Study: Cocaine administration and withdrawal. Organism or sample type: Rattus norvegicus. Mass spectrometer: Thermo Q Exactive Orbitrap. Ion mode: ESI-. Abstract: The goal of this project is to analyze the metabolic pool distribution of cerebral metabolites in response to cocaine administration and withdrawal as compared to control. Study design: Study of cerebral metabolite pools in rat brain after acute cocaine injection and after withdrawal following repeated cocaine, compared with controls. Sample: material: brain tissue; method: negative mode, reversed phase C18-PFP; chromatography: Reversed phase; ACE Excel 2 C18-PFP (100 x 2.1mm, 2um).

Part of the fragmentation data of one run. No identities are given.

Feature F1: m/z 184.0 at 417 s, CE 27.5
| m/z | rel. int. |
|---|---|
| 58.9 | 80 |
| 69.0 | 118 |
| 89.0 | 487 |
| 96.8 | 95 |
| 101.1 | 105 |
| 109.1 | 295 |
| 139.0 | 999 |
| 140.1 | 310 |
| 141.1 | 331 |
| 151.0 | 165 |
| 155.0 | 117 |
| 157.3 | 138 |
| 165.0 | 729 |
| 166.2 | 210 |

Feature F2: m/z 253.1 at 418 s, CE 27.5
| m/z | rel. int. |
|---|---|
| 168.2 | 34 |
| 175.1 | 33 |
| 192.1 | 27 |
| 209.0 | 66 |
| 229.9 | 83 |
| 230.9 | 326 |
| 232.1 | 69 |
| 233.9 | 109 |
| 234.9 | 999 |
| 235.9 | 100 |
| 238.0 | 52 |
| 243.2 | 115 |
| 244.0 | 408 |
| 253.0 | 349 |

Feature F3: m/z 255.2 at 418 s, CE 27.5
| m/z | rel. int. |
|---|---|
| 197.0 | 244 |
| 210.2 | 76 |
| 210.9 | 70 |
| 225.3 | 47 |
| 232.2 | 43 |
| 233.1 | 155 |
| 234.0 | 200 |
| 235.9 | 361 |
| 236.9 | 759 |
| 238.3 | 133 |
| 242.9 | 68 |
| 245.8 | 90 |
| 246.8 | 264 |
| 255.2 | 999 |

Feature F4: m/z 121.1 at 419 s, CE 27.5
| m/z | rel. int. |
|---|---|
| 61.1 | 5 |
| 77.0 | 29 |
| 93.0 | 8 |
| 120.9 | 999 |

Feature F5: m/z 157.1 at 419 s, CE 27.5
| m/z | rel. int. |
|---|---|
| 59.0 | 9 |
| 97.1 | 11 |
| 99.0 | 7 |
| 101.1 | 10 |
| 111.2 | 27 |
| 113.0 | 80 |
| 139.0 | 52 |
| 157.0 | 999 |

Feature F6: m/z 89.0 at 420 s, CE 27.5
| m/z | rel. int. |
|---|---|
| 87.9 | 54 |
| 88.9 | 999 |

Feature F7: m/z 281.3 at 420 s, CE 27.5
| m/z | rel. int. |
|---|---|
| 111.2 | 37 |
| 193.2 | 40 |
| 236.9 | 30 |
| 237.8 | 24 |
| 244.2 | 31 |
| 250.0 | 28 |
| 253.0 | 22 |
| 254.0 | 64 |
| 259.4 | 264 |
| 262.3 | 151 |
| 263.1 | 309 |
| 265.1 | 75 |
| 272.0 | 999 |
| 272.9 | 315 |

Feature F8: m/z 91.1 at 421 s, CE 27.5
| m/z | rel. int. |
|---|---|
| 59.1 | 35 |
| 71.0 | 63 |
| 88.9 | 22 |
| 90.9 | 999 |

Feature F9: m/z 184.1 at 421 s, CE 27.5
| m/z | rel. int. |
|---|---|
| 69.0 | 200 |
| 89.0 | 999 |
| 93.3 | 219 |
| 109.1 | 261 |
| 125.0 | 177 |
| 135.0 | 92 |
| 139.1 | 990 |
| 140.0 | 92 |
| 141.1 | 514 |
| 146.9 | 202 |
| 155.0 | 130 |
| 165.0 | 918 |
| 166.1 | 226 |
| 167.1 | 216 |

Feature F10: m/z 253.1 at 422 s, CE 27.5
| m/z | rel. int. |
|---|---|
| 119.3 | 56 |
| 183.1 | 35 |
| 188.6 | 36 |
| 209.1 | 201 |
| 216.1 | 46 |
| 230.9 | 143 |
| 231.5 | 154 |
| 233.0 | 53 |
| 233.9 | 385 |
| 234.9 | 999 |
| 236.1 | 85 |
| 243.4 | 305 |
| 244.3 | 163 |
| 253.2 | 189 |

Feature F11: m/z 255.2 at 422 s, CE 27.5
| m/z | rel. int. |
|---|---|
| 111.0 | 205 |
| 124.9 | 103 |
| 210.2 | 104 |
| 211.1 | 678 |
| 211.9 | 110 |
| 232.0 | 115 |
| 233.1 | 328 |
| 233.7 | 530 |
| 235.8 | 132 |
| 237.0 | 999 |
| 238.1 | 201 |
| 245.0 | 129 |
| 246.1 | 709 |
| 255.2 | 853 |

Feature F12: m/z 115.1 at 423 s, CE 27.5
| m/z | rel. int. |
|---|---|
| 71.0 | 12 |
| 86.9 | 6 |
| 96.0 | 6 |
| 96.9 | 30 |
| 115.0 | 999 |

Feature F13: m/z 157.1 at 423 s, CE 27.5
| m/z | rel. int. |
|---|---|
| 95.0 | 8 |
| 96.9 | 15 |
| 110.9 | 18 |
| 113.1 | 79 |
| 125.9 | 7 |
| 128.0 | 14 |
| 138.3 | 22 |
| 139.1 | 63 |
| 157.0 | 999 |

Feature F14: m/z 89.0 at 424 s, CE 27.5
| m/z | rel. int. |
|---|---|
| 88.1 | 48 |
| 88.9 | 999 |

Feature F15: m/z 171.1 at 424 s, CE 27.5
| m/z | rel. int. |
|---|---|
| 82.2 | 16 |
| 109.0 | 35 |
| 110.0 | 24 |
| 110.9 | 21 |
| 122.6 | 26 |
| 125.1 | 36 |
| 126.4 | 170 |
| 127.1 | 235 |
| 140.0 | 28 |
| 148.9 | 62 |
| 150.0 | 55 |
| 152.0 | 106 |
| 153.2 | 85 |
| 171.0 | 999 |

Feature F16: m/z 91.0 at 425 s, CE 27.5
| m/z | rel. int. |
|---|---|
| 59.0 | 38 |
| 71.0 | 83 |
| 89.0 | 37 |
| 90.9 | 999 |

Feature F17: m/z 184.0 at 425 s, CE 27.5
| m/z | rel. int. |
|---|---|
| 57.0 | 42 |
| 69.0 | 69 |
| 89.1 | 690 |
| 100.8 | 171 |
| 109.1 | 113 |
| 127.0 | 53 |
| 139.0 | 999 |
| 140.0 | 293 |
| 155.1 | 183 |
| 165.1 | 779 |
| 166.0 | 113 |
| 166.8 | 72 |
| 174.9 | 134 |
| 175.9 | 40 |

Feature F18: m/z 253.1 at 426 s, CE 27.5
| m/z | rel. int. |
|---|---|
| 101.1 | 57 |
| 182.0 | 153 |
| 191.1 | 66 |
| 208.2 | 101 |
| 209.1 | 153 |
| 219.1 | 134 |
| 222.0 | 58 |
| 230.1 | 218 |
| 231.6 | 77 |
| 233.9 | 431 |
| 235.0 | 999 |
| 236.1 | 122 |
| 244.0 | 439 |
| 253.2 | 439 |

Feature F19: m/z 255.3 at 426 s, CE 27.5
| m/z | rel. int. |
|---|---|
| 125.1 | 52 |
| 197.5 | 88 |
| 211.0 | 432 |
| 211.8 | 76 |
| 227.2 | 92 |
| 232.8 | 134 |
| 234.0 | 92 |
| 235.8 | 181 |
| 236.9 | 800 |
| 238.1 | 133 |
| 240.4 | 85 |
| 245.8 | 741 |
| 246.9 | 229 |
| 255.3 | 999 |

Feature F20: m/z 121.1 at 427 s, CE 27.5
| m/z | rel. int. |
|---|---|
| 77.0 | 42 |
| 93.0 | 13 |
| 120.9 | 999 |

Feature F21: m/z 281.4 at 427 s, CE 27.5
| m/z | rel. int. |
|---|---|
| 147.3 | 45 |
| 219.2 | 44 |
| 242.4 | 63 |
| 245.2 | 128 |
| 253.2 | 276 |
| 258.3 | 313 |
| 259.4 | 274 |
| 263.1 | 237 |
| 264.0 | 209 |
| 264.9 | 155 |
| 267.1 | 42 |
| 268.4 | 224 |
| 272.0 | 999 |
| 272.8 | 391 |

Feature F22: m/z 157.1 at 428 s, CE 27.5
| m/z | rel. int. |
|---|---|
| 97.2 | 12 |
| 97.9 | 11 |
| 100.9 | 20 |
| 111.1 | 19 |
| 112.9 | 76 |
| 127.9 | 8 |
| 129.1 | 17 |
| 138.9 | 93 |
| 157.0 | 999 |

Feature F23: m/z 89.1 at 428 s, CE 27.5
| m/z | rel. int. |
|---|---|
| 71.0 | 6 |
| 89.0 | 999 |

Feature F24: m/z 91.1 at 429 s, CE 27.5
| m/z | rel. int. |
|---|---|
| 59.0 | 51 |
| 61.0 | 6 |
| 71.0 | 95 |
| 88.9 | 34 |
| 90.9 | 999 |

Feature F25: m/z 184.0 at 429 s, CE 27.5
| m/z | rel. int. |
|---|---|
| 69.0 | 102 |
| 89.0 | 534 |
| 93.1 | 187 |
| 101.0 | 118 |
| 109.1 | 180 |
| 123.1 | 68 |
| 139.1 | 999 |
| 140.0 | 115 |
| 141.0 | 117 |
| 147.0 | 60 |
| 153.1 | 107 |
| 165.1 | 603 |
| 174.1 | 62 |
| 184.0 | 57 |

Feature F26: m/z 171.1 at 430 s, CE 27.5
| m/z | rel. int. |
|---|---|
| 75.0 | 23 |
| 101.0 | 16 |
| 109.1 | 47 |
| 125.0 | 54 |
| 126.5 | 94 |
| 127.1 | 354 |
| 128.2 | 64 |
| 150.0 | 45 |
| 151.9 | 34 |
| 153.0 | 187 |
| 154.1 | 51 |
| 158.9 | 29 |
| 163.0 | 53 |
| 171.1 | 999 |

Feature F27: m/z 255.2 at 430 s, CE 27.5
| m/z | rel. int. |
|---|---|
| 157.2 | 89 |
| 193.2 | 53 |
| 209.4 | 66 |
| 211.1 | 233 |
| 213.2 | 45 |
| 232.2 | 54 |
| 232.8 | 101 |
| 236.0 | 226 |
| 237.0 | 999 |
| 238.0 | 222 |
| 244.9 | 49 |
| 245.6 | 221 |
| 247.6 | 59 |
| 255.2 | 311 |

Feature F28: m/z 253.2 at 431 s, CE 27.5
| m/z | rel. int. |
|---|---|
| 121.3 | 43 |
| 191.0 | 59 |
| 208.9 | 157 |
| 211.0 | 78 |
| 226.2 | 111 |
| 230.1 | 199 |
| 231.3 | 195 |
| 234.1 | 362 |
| 235.0 | 999 |
| 235.9 | 133 |
| 241.0 | 43 |
| 243.1 | 343 |
| 244.1 | 182 |
| 253.1 | 368 |

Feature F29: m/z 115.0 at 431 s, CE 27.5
| m/z | rel. int. |
|---|---|
| 70.0 | 5 |
| 70.8 | 15 |
| 97.0 | 11 |
| 115.0 | 999 |

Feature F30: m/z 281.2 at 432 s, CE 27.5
| m/z | rel. int. |
|---|---|
| 180.2 | 89 |
| 227.1 | 60 |
| 237.0 | 865 |
| 237.9 | 129 |
| 253.2 | 77 |
| 254.4 | 54 |
| 258.7 | 646 |
| 259.8 | 71 |
| 262.9 | 920 |
| 270.8 | 148 |
| 272.0 | 999 |
| 273.1 | 403 |
| 281.0 | 61 |
| 281.6 | 157 |

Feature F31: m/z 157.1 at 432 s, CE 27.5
| m/z | rel. int. |
|---|---|
| 95.0 | 12 |
| 112.0 | 10 |
| 113.1 | 61 |
| 128.1 | 5 |
| 138.8 | 62 |
| 157.0 | 999 |

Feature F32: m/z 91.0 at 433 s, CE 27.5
| m/z | rel. int. |
|---|---|
| 59.0 | 42 |
| 71.0 | 90 |
| 88.9 | 43 |
| 91.0 | 999 |

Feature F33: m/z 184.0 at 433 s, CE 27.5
| m/z | rel. int. |
|---|---|
| 56.9 | 84 |
| 69.0 | 100 |
| 89.0 | 681 |
| 93.0 | 95 |
| 101.1 | 159 |
| 109.1 | 147 |
| 121.2 | 97 |
| 125.0 | 109 |
| 139.0 | 911 |
| 140.1 | 223 |
| 156.7 | 76 |
| 164.9 | 999 |
| 166.0 | 113 |
| 167.2 | 85 |

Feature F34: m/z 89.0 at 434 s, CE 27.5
| m/z | rel. int. |
|---|---|
| 71.0 | 5 |
| 88.9 | 999 |

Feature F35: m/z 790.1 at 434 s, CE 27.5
| m/z | rel. int. |
|---|---|
| 230.8 | 999 |
| 716.4 | 853 |
| 767.4 | 735 |
| 781.2 | 212 |

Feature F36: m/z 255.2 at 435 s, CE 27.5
| m/z | rel. int. |
|---|---|
| 197.1 | 145 |
| 210.1 | 119 |
| 211.0 | 137 |
| 213.1 | 90 |
| 233.2 | 176 |
| 234.1 | 107 |
| 236.0 | 317 |
| 236.9 | 999 |
| 237.9 | 279 |
| 238.8 | 96 |
| 245.6 | 212 |
| 246.4 | 269 |
| 247.0 | 87 |
| 255.1 | 944 |

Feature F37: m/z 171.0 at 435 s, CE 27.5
| m/z | rel. int. |
|---|---|
| 77.2 | 25 |
| 95.3 | 17 |
| 101.1 | 16 |
| 109.2 | 53 |
| 111.1 | 19 |
| 115.2 | 20 |
| 124.7 | 34 |
| 126.4 | 55 |
| 127.2 | 308 |
| 144.2 | 19 |
| 151.8 | 92 |
| 153.1 | 170 |
| 154.1 | 16 |
| 171.1 | 999 |

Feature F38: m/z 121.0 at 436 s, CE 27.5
| m/z | rel. int. |
|---|---|
| 77.0 | 41 |
| 93.0 | 12 |
| 121.0 | 999 |

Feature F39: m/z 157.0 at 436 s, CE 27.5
| m/z | rel. int. |
|---|---|
| 59.0 | 8 |
| 71.1 | 6 |
| 73.1 | 6 |
| 95.1 | 6 |
| 101.0 | 15 |
| 111.2 | 13 |
| 112.0 | 15 |
| 113.1 | 37 |
| 128.9 | 14 |
| 139.0 | 61 |
| 157.1 | 999 |

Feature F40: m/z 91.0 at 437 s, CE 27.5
| m/z | rel. int. |
|---|---|
| 58.9 | 61 |
| 71.0 | 54 |
| 75.1 | 5 |
| 89.0 | 30 |
| 90.9 | 999 |

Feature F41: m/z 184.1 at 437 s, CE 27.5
| m/z | rel. int. |
|---|---|
| 57.1 | 117 |
| 83.0 | 77 |
| 89.0 | 262 |
| 93.1 | 91 |
| 96.9 | 75 |
| 101.1 | 81 |
| 109.2 | 250 |
| 123.1 | 146 |
| 124.0 | 73 |
| 125.2 | 90 |
| 139.0 | 999 |
| 165.1 | 953 |
| 167.6 | 84 |
| 184.1 | 123 |

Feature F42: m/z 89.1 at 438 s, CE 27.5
| m/z | rel. int. |
|---|---|
| 88.9 | 999 |

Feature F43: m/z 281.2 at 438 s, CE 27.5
| m/z | rel. int. |
|---|---|
| 149.2 | 105 |
| 219.1 | 193 |
| 220.0 | 89 |
| 237.1 | 310 |
| 243.1 | 110 |
| 248.2 | 163 |
| 258.1 | 369 |
| 261.5 | 114 |
| 263.1 | 348 |
| 267.5 | 88 |
| 271.7 | 999 |
| 272.4 | 95 |
| 273.1 | 96 |
| 280.9 | 608 |

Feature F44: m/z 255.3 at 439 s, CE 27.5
| m/z | rel. int. |
|---|---|
| 139.1 | 73 |
| 225.2 | 66 |
| 228.0 | 92 |
| 232.3 | 203 |
| 234.0 | 126 |
| 235.4 | 146 |
| 236.2 | 185 |
| 236.9 | 999 |
| 238.1 | 137 |
| 240.0 | 50 |
| 242.0 | 393 |
| 245.5 | 412 |
| 246.8 | 900 |
| 255.1 | 860 |

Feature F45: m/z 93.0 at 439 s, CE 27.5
| m/z | rel. int. |
|---|---|
| 91.9 | 12 |
| 92.9 | 999 |

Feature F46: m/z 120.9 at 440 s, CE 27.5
| m/z | rel. int. |
|---|---|
| 76.9 | 36 |
| 121.0 | 999 |

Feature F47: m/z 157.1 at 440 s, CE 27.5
| m/z | rel. int. |
|---|---|
| 101.0 | 10 |
| 113.0 | 74 |
| 113.9 | 27 |
| 115.0 | 7 |
| 117.0 | 8 |
| 137.8 | 31 |
| 138.9 | 113 |
| 147.9 | 8 |
| 157.0 | 999 |

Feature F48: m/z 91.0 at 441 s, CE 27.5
| m/z | rel. int. |
|---|---|
| 59.0 | 66 |
| 70.9 | 63 |
| 89.0 | 17 |
| 91.0 | 999 |

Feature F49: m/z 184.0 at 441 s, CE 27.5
| m/z | rel. int. |
|---|---|
| 57.0 | 72 |
| 71.0 | 80 |
| 89.1 | 532 |
| 100.9 | 95 |
| 109.1 | 93 |
| 125.0 | 136 |
| 136.7 | 80 |
| 139.1 | 999 |
| 140.0 | 106 |
| 141.1 | 213 |
| 153.0 | 72 |
| 155.1 | 153 |
| 165.0 | 543 |
| 166.1 | 156 |

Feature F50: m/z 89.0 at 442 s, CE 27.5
| m/z | rel. int. |
|---|---|
| 71.1 | 6 |
| 89.1 | 999 |

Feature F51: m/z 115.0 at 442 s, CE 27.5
| m/z | rel. int. |
|---|---|
| 59.1 | 6 |
| 70.9 | 7 |
| 114.9 | 999 |

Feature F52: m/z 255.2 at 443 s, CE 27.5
| m/z | rel. int. |
|---|---|
| 183.1 | 144 |
| 207.1 | 58 |
| 208.9 | 74 |
| 210.9 | 350 |
| 232.8 | 193 |
| 234.0 | 174 |
| 236.0 | 254 |
| 237.0 | 496 |
| 237.9 | 76 |
| 242.1 | 57 |
| 245.3 | 419 |
| 246.6 | 406 |
| 250.3 | 100 |
| 255.3 | 999 |

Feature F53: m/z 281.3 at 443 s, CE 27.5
| m/z | rel. int. |
|---|---|
| 179.2 | 78 |
| 208.0 | 120 |
| 236.9 | 182 |
| 238.0 | 145 |
| 240.9 | 71 |
| 258.3 | 168 |
| 259.2 | 279 |
| 263.0 | 711 |
| 263.7 | 163 |
| 267.6 | 255 |
| 269.0 | 95 |
| 271.6 | 999 |
| 272.7 | 220 |
| 281.1 | 121 |

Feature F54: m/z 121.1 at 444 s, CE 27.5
| m/z | rel. int. |
|---|---|
| 76.9 | 44 |
| 93.1 | 13 |
| 119.0 | 5 |
| 120.9 | 999 |

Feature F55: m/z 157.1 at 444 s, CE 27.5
| m/z | rel. int. |
|---|---|
| 97.0 | 10 |
| 101.1 | 12 |
| 112.4 | 27 |
| 113.0 | 72 |
| 126.9 | 5 |
| 128.0 | 17 |
| 129.9 | 12 |
| 139.1 | 63 |
| 139.9 | 14 |
| 157.0 | 999 |

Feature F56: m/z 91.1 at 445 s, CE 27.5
| m/z | rel. int. |
|---|---|
| 58.9 | 46 |
| 71.0 | 76 |
| 88.8 | 41 |
| 90.9 | 999 |

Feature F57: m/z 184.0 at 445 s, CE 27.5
| m/z | rel. int. |
|---|---|
| 68.9 | 152 |
| 89.0 | 703 |
| 108.9 | 139 |
| 121.0 | 101 |
| 122.5 | 102 |
| 125.1 | 259 |
| 139.0 | 999 |
| 140.1 | 305 |
| 141.1 | 162 |
| 153.0 | 221 |
| 155.1 | 218 |
| 165.0 | 859 |
| 167.2 | 186 |
| 168.3 | 129 |

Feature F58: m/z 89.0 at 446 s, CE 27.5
| m/z | rel. int. |
|---|---|
| 88.0 | 26 |
| 88.9 | 999 |

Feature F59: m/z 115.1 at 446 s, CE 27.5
| m/z | rel. int. |
|---|---|
| 59.1 | 6 |
| 70.9 | 17 |
| 97.0 | 16 |
| 115.0 | 999 |

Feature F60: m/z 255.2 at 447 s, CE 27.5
| m/z | rel. int. |
|---|---|
| 150.2 | 50 |
| 195.2 | 60 |
| 210.2 | 53 |
| 211.1 | 197 |
| 216.0 | 46 |
| 232.7 | 115 |
| 233.7 | 281 |
| 236.0 | 313 |
| 236.9 | 999 |
| 242.3 | 138 |
| 243.0 | 41 |
| 244.9 | 93 |
| 246.0 | 283 |
| 255.3 | 580 |
